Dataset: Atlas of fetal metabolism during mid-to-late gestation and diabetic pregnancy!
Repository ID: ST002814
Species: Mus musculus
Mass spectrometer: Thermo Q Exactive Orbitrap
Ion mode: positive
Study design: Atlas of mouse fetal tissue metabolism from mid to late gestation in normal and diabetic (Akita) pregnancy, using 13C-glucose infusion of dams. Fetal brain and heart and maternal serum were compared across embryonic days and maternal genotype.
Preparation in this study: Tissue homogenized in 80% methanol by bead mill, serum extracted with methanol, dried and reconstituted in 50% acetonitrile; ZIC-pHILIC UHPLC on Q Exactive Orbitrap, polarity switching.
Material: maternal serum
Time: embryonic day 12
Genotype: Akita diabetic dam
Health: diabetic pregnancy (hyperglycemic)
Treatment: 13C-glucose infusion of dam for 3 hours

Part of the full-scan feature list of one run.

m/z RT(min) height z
145.9849 23.82 4.0e3 -
195.1371 23.82 3.5e3 -
293.0964 23.87 1.2e4 -
346.0184 23.87 1.1e4 -
347.0150 23.87 8.8e3 -
212.0724 23.93 6.3e3 -
212.1108 23.93 3.9e3 -
201.1477 23.93 3.7e3 -
388.3399 23.93 3.4e3 -
265.1650 23.99 3.2e3 -
874.7810 24.05 5.6e3 1
244.2621 24.05 4.6e3 -
137.0244 24.05 4.0e3 -
241.2153 24.05 3.4e3 -
215.1379 24.05 3.2e3 -
124.0390 24.05 3.1e3 -
346.0075 24.11 8.7e3 -
416.8590 24.11 4.3e3 -
495.9319 24.11 3.9e3 -
445.1627 24.11 3.7e3 -
196.1171 24.11 3.5e3 -
140.0700 24.11 3.5e3 -
126.0546 24.11 3.0e3 -
194.9965 24.17 5.3e3 -
876.7953 24.17 4.1e3 -
188.1638 24.17 3.3e3 -
136.1044 24.23 3.4e3 -
171.1726 24.29 6.8e3 -
444.8919 24.29 4.2e3 -
192.1376 24.29 3.6e3 -
225.1834 24.29 3.2e3 -
536.1625 24.35 4.2e3 -
143.0697 24.35 3.7e3 -
137.0956 24.35 3.7e3 -
513.9425 24.41 3.1e3 -
222.1479 24.47 3.4e3 -
288.1942 24.47 3.3e3 -
268.1529 24.52 3.5e3 -
168.0957 24.65 3.9e3 -
212.0626 24.70 9.8e3 -
218.2106 24.70 3.4e3 -
245.2097 24.70 3.2e3 -
500.8873 24.76 4.3e3 -
518.8979 24.76 3.8e3 -
155.0808 24.76 3.6e3 -
241.2152 24.76 3.3e3 -
258.2778 24.88 4.5e3 -
229.1256 24.88 3.7e3 -
212.1281 24.94 1.4e4 -
171.1196 24.94 5.1e3 -
239.2360 24.94 4.2e3 -
205.1174 24.94 4.1e3 -
388.3399 25.00 4.2e3 -
212.1154 25.06 8.4e3 -
155.1424 25.06 4.3e3 -
230.2467 25.12 4.5e4 1
212.1776 25.12 2.6e4 -
171.1728 25.12 8.1e3 -
193.1427 25.12 4.2e3 -
201.1477 25.12 3.7e3 -
212.0745 25.17 8.8e3 -
211.1431 25.17 3.9e3 -
195.1372 25.17 3.7e3 -
167.0810 25.17 3.3e3 -
280.1529 25.23 4.1e3 -
327.1687 25.23 3.7e3 -
346.0294 25.29 3.8e3 -
265.1649 25.35 3.9e3 -
208.1616 25.35 3.4e3 -
304.2982 25.41 9.5e3 -
171.1186 25.41 5.7e3 -
91.0544 25.41 4.6e3 -
150.0755 25.41 4.0e3 -
251.1264 25.47 4.2e3 -
228.2675 25.53 5.6e3 -
159.1486 25.59 7.3e3 -
188.0911 25.59 4.1e3 -
124.0390 25.59 3.6e3 -
137.0956 25.59 3.3e3 -
202.2156 25.64 1.9e4 -
171.1231 25.64 4.3e3 -
141.1269 25.64 4.3e3 -
316.2828 25.64 3.6e3 -
161.1166 25.71 3.9e3 -
152.0699 25.71 3.8e3 -
380.3348 25.71 3.7e3 -
229.1256 25.76 3.7e3 -
199.1320 25.76 3.5e3 -
212.1303 25.82 1.6e4 -
104.0589 25.82 4.2e3 -
225.1834 25.82 3.9e3 -
215.1015 25.82 3.8e3 -
154.1219 25.82 3.8e3 -
138.0544 25.82 3.7e3 -
223.1680 26.00 4.1e3 -
212.0756 26.06 6.2e3 -
370.1841 26.17 4.7e3 -
200.2364 26.23 6.8e3 -
213.1949 26.23 6.6e3 -
409.2424 26.23 6.1e3 -
